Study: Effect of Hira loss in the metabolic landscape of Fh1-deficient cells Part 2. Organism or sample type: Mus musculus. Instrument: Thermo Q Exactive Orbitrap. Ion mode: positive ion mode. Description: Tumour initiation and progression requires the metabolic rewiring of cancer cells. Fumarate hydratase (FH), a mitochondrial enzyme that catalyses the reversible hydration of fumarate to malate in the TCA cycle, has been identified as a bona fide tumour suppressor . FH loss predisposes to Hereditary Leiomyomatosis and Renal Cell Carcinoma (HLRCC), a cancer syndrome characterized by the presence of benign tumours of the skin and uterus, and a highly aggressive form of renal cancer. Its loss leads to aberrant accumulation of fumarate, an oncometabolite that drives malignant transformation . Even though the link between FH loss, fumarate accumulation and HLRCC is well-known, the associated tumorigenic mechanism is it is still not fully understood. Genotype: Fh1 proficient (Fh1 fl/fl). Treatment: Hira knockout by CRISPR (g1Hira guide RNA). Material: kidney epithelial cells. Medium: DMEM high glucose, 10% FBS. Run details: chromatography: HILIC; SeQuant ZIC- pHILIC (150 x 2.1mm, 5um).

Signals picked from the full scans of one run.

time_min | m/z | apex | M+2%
10.08 | 300.201 | 1.4e5 | -
10.08 | 251.124 | 1.3e5 | -
10.08 | 333.169 | 1.3e5 | -
10.08 | 139.050 | 1.2e5 | -
10.08 | 526.431 | 1.2e5 | -
10.08 | 550.708 | 1.2e5 | -
10.08 | 305.159 | 1.1e5 | -
10.08 | 432.068 | 1.1e5 | -
10.08 | 372.232 | 1.0e5 | -
10.08 | 152.128 | 1.0e5 | -
10.08 | 187.108 | 9.2e4 | -
10.10 | 382.200 | 3.1e5 | -
10.10 | 123.055 | 2.3e5 | -
10.10 | 216.066 | 2.1e5 | -
10.10 | 122.081 | 2.1e5 | -
10.10 | 389.146 | 2.1e5 | -
10.10 | 191.111 | 2.0e5 | -
10.10 | 142.086 | 1.6e5 | -
10.10 | 73.065 | 1.6e5 | -
10.10 | 125.107 | 1.5e5 | -
10.10 | 177.112 | 1.2e5 | -
10.10 | 477.310 | 1.2e5 | -
10.10 | 221.138 | 1.2e5 | -
10.10 | 335.095 | 1.2e5 | -
10.10 | 156.102 | 1.1e5 | -
10.10 | 445.666 | 9.5e4 | -
10.10 | 100.039 | 9.3e4 | -
10.13 | 212.084 | 9.1e5 | -
10.13 | 88.076 | 5.9e5 | -
10.13 | 279.159 | 3.2e5 | -
10.13 | 240.142 | 3.1e5 | -
10.13 | 174.992 | 3.0e5 | -
10.13 | 309.129 | 2.8e5 | -
10.13 | 506.296 | 1.7e5 | -
10.13 | 256.165 | 1.4e5 | -
10.13 | 361.222 | 1.2e5 | -
10.13 | 244.118 | 1.1e5 | -
10.13 | 384.221 | 1.1e5 | -
10.13 | 322.154 | 1.0e5 | -
10.15 | 656.252 | 7.1e5 | 14
10.15 | 111.117 | 4.7e5 | -
10.15 | 368.168 | 4.7e5 | -
10.15 | 146.980 | 3.0e5 | -
10.15 | 257.149 | 3.0e5 | -
10.15 | 158.154 | 2.6e5 | -
10.15 | 461.138 | 2.1e5 | -
10.15 | 224.128 | 2.0e5 | -
10.15 | 200.172 | 1.8e5 | -
10.15 | 136.112 | 1.7e5 | -
10.15 | 147.168 | 1.7e5 | -
10.15 | 222.170 | 1.3e5 | -
10.15 | 158.096 | 1.2e5 | -
10.15 | 288.149 | 1.1e5 | -
10.15 | 299.163 | 1.1e5 | -
10.15 | 354.285 | 9.5e4 | -
10.17 | 101.071 | 1.0e6 | -
10.17 | 157.170 | 4.5e5 | -
10.17 | 140.011 | 3.5e5 | -
10.17 | 344.034 | 2.4e5 | -
10.17 | 332.185 | 2.2e5 | -
10.17 | 128.071 | 1.9e5 | -
10.17 | 275.103 | 1.8e5 | -
10.17 | 107.070 | 1.8e5 | -
10.17 | 183.078 | 1.7e5 | -
10.17 | 212.013 | 1.5e5 | -
10.17 | 212.123 | 1.4e5 | -
10.17 | 116.107 | 1.4e5 | -
10.17 | 187.097 | 1.0e5 | -
10.19 | 402.128 | 3.7e5 | -
10.19 | 146.093 | 3.1e5 | -
10.19 | 236.073 | 3.0e5 | -
10.19 | 365.206 | 2.5e5 | -
10.19 | 203.223 | 1.9e5 | -
10.19 | 325.127 | 1.8e5 | -
10.21 | 151.048 | 9.7e5 | -
10.21 | 316.126 | 3.4e5 | -
10.21 | 403.128 | 2.8e5 | -
10.21 | 337.109 | 2.7e5 | -
10.23 | 380.146 | 6.9e5 | -
10.23 | 381.145 | 6.3e5 | -
10.23 | 130.008 | 5.4e5 | -
10.23 | 364.702 | 3.2e5 | -
10.23 | 189.123 | 3.0e5 | -
10.23 | 192.039 | 2.6e5 | -
10.25 | 130.029 | 5.3e5 | -
10.25 | 405.209 | 4.6e5 | -
10.25 | 360.170 | 2.4e5 | -
10.27 | 90.091 | 4.4e5 | -
10.29 | 340.153 | 6.4e5 | -
10.29 | 585.283 | 2.5e5 | -
10.31 | 564.358 | 2.0e5 | -
10.31 | 75.031 | 2.0e5 | -
10.31 | 439.212 | 1.9e5 | -
10.31 | 85.028 | 1.6e5 | -
10.31 | 91.987 | 1.2e5 | -
10.33 | 170.061 | 7.2e5 | -
10.33 | 810.130 | 5.8e5 | -
10.35 | 80.049 | 2.4e5 | -
10.35 | 85.052 | 1.8e5 | -
10.35 | 107.060 | 1.7e5 | -
